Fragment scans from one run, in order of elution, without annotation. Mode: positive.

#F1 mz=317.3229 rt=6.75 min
- 129.0679,361
- 145.1015,213
- 148.1203,213
- 183.1205,226
- 217.1720,226
- 247.1701,273
- 255.1752,577
- 269.1719,219
- 273.1842,355
- 315.2238,999

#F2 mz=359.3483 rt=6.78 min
- 165.0940,335
- 220.9356,316
- 232.1404,600
- 261.1517,387
- 280.2051,322
- 285.1433,387
- 313.1751,999
- 330.1697,342
- 335.1743,335
- 357.0752,367

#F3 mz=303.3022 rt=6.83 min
- 119.0857,339
- 120.0909,401
- 159.1170,559
- 173.1351,367
- 191.1439,468
- 213.1639,790
- 238.1704,344
- 239.1786,503
- 301.1445,401
- 301.2137,999

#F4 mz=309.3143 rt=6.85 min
- 111.0802,505
- 139.0094,606
- 158.9646,550
- 197.1033,505
- 209.1188,673
- 248.9769,628
- 261.2141,595
- 297.9167,595
- 307.1618,561
- 307.2242,999

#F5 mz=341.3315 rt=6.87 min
- 135.0854,350
- 151.1530,311
- 167.1066,322
- 186.9763,316
- 238.8526,272
- 265.2136,311
- 267.1191,294
- 293.1176,266
- 293.2181,905
- 339.1916,999

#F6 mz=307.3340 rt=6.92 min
- 147.1145,129
- 149.0189,119
- 163.1446,140
- 193.1812,150
- 273.1263,148
- 285.0087,145
- 289.2028,174
- 291.2434,121
- 305.1557,999
- 305.2033,208

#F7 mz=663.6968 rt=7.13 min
- 341.2070,275
- 343.2251,79
- 345.2397,999
- 346.2426,153
- 369.2343,30

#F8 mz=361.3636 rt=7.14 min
- 107.0859,443
- 119.0877,496
- 123.0503,458
- 158.9643,608
- 180.1158,383
- 199.1503,338
- 215.1327,391
- 315.1905,360
- 318.1293,375
- 359.2209,999

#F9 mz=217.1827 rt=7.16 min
- 107.0479,565
- 126.9725,510
- 158.0751,619
- 170.0646,521
- 175.0831,532
- 175.1068,521
- 176.9680,510
- 177.9859,543
- 192.1235,565
- 215.1293,999

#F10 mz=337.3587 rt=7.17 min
- 109.0635,83
- 165.1369,85
- 195.1358,85
- 221.2460,85
- 275.2014,248
- 291.1891,85
- 293.2104,999
- 294.2128,340
- 321.2464,91
- 335.2214,129

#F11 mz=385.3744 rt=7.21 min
- 177.0924,120
- 232.1451,109
- 257.1505,357
- 258.1584,180
- 298.1915,385
- 337.1747,113
- 339.1932,999
- 340.1942,240
- 367.2243,290
- 383.2174,139

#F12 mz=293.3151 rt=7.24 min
- 149.0228,175
- 160.1303,999
- 212.1488,178
- 231.1740,226
- 234.9507,197
- 241.1550,194
- 249.1803,251
- 273.2149,353
- 291.1594,277
- 291.1996,299

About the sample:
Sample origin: Cyanobacteria
Mass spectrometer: maXis
Preparation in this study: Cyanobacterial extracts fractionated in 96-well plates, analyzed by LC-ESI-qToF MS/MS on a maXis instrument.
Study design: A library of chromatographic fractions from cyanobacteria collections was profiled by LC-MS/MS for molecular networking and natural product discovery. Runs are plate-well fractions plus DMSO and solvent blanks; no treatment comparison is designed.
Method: LC-ESI-qToF MS/MS, maXis
Dataset: Cyanobacteria
